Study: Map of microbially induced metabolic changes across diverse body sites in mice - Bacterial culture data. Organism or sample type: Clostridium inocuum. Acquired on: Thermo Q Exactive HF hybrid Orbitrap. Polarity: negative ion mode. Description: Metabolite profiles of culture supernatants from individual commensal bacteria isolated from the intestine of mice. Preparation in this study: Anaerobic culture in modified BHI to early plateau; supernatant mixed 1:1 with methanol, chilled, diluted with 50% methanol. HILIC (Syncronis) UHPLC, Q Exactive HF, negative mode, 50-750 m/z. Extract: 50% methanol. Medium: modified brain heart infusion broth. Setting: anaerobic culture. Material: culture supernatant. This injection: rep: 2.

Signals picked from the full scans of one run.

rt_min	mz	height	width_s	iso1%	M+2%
6.71	520.601	6.1e4	10	-	-
6.71	418.661	5.6e4	8	-	-
6.71	416.664	5.4e4	6	-	-
6.71	560.588	4.8e4	10	-	-
6.71	136.861	4.6e4	7	-	-
6.71	221.902	4.1e4	10	-	-
6.71	532.581	3.5e4	5	-	-
6.71	478.617	3.4e4	8	-	-
6.71	522.598	3.3e4	10	-	-
6.71	332.749	3.1e4	10	-	-
6.71	163.846	3.0e4	7	-	-
6.71	590.539	3.0e4	9	-	-
6.71	448.666	2.9e4	8	-	-
6.71	420.658	2.5e4	9	-	-
6.71	164.796	2.4e4	10	-	-
6.71	498.636	2.2e4	10	-	-
6.71	321.074	2.1e4	9	-	-
6.71	230.809	2.0e4	9	-	-
6.71	650.495	1.6e4	7	-	-
6.71	453.962	1.6e4	8	-	-
6.71	434.635	1.5e4	7	-	-
6.71	120.928	1.4e4	15	-	-
6.71	638.515	1.4e4	7	-	-
6.71	316.721	1.4e4	3	-	-
6.71	195.861	1.3e4	4	-	-
6.71	508.621	1.2e4	2	-	-
6.72	460.646	1.0e5	9	-	-
6.72	378.033	8.7e4	14	-	-
6.72	214.835	8.5e4	10	-	-
6.72	346.726	8.4e4	9	-	-
6.72	502.630	8.2e4	9	-	-
6.72	382.719	7.4e4	8	-	-
6.72	518.604	7.4e4	9	-	-
6.72	446.669	6.6e4	10	-	-
6.72	380.030	6.5e4	10	-	-
6.72	578.559	6.0e4	9	-	-
6.72	504.627	5.6e4	10	-	-
6.72	274.791	5.1e4	9	-	-
6.72	574.565	4.4e4	9	-	-
6.72	592.536	3.7e4	8	-	-
6.72	354.758	3.6e4	12	-	-
6.72	452.703	3.1e4	9	-	-
6.72	464.640	3.1e4	8	-	-
6.72	215.867	2.5e4	9	-	-
6.72	493.949	2.5e4	5	-	-
6.72	92.922	2.4e4	5	-	-
6.72	564.583	2.2e4	10	-	-
6.72	324.932	1.8e4	2	-	-
6.72	290.764	1.8e4	7	-	-
6.72	94.919	1.7e4	5	-	-
6.72	94.930	1.5e4	7	-	-
6.72	217.864	1.5e4	9	-	-
6.72	164.796	1.5e4	5	-	-
6.72	511.920	1.3e4	10	-	-
6.72	556.594	1.2e4	5	-	-
6.72	178.050	1.1e4	13	-	-
6.73	222.029	1.0e5	6	10	30
6.73	92.944	8.3e4	4	-	-
6.73	94.942	5.6e4	9	-	-
6.73	200.047	3.2e4	4	-	-
6.73	454.701	3.1e4	9	-	-
6.73	304.741	2.6e4	8	-	-
6.73	92.933	2.3e4	3	-	-
6.73	290.016	2.3e4	5	-	-
6.73	499.202	2.3e4	5	-	-
6.73	248.032	2.3e4	5	-	-
6.73	326.909	2.2e4	5	-	-
6.73	324.912	2.2e4	4	-	-
6.73	310.000	2.2e4	5	-	-
6.73	240.792	2.2e4	8	-	-
6.73	356.181	2.0e4	12	-	-
6.73	439.985	2.0e4	10	-	-
6.73	408.722	2.0e4	11	-	-
6.73	455.860	1.7e4	5	-	-
6.73	414.713	1.5e4	7	-	-
6.73	164.875	1.5e4	5	-	-
6.73	432.638	1.5e4	5	-	-
6.73	177.912	1.5e4	8	-	-
6.73	92.947	1.4e4	10	-	-
6.73	159.844	1.1e4	8	-	-
6.73	94.944	1.1e4	6	-	-
6.73	472.671	1.0e4	7	-	-
6.74	92.911	9.6e4	11	-	-
6.74	94.907	7.7e4	7	-	-
6.74	147.044	1.9e4	7	-	-
6.75	299.972	3.4e4	5	-	-
6.75	92.934	1.6e4	10	-	-
6.75	222.100	1.3e4	5	-	-
6.75	100.933	1.1e4	21	-	-
6.75	548.555	1.1e4	6	-	-
6.76	289.943	6.9e4	6	-	-
6.76	352.761	5.8e4	14	-	-
6.76	291.940	5.1e4	5	-	-
6.76	350.763	3.8e4	12	-	-
6.76	84.009	2.5e4	13	-	-
6.76	238.841	1.6e4	14	-	-
6.76	398.739	1.4e4	10	-	-
6.76	569.879	1.4e4	4	-	-
6.76	302.149	1.3e4	6	-	-
6.76	176.888	1.2e4	16	-	-
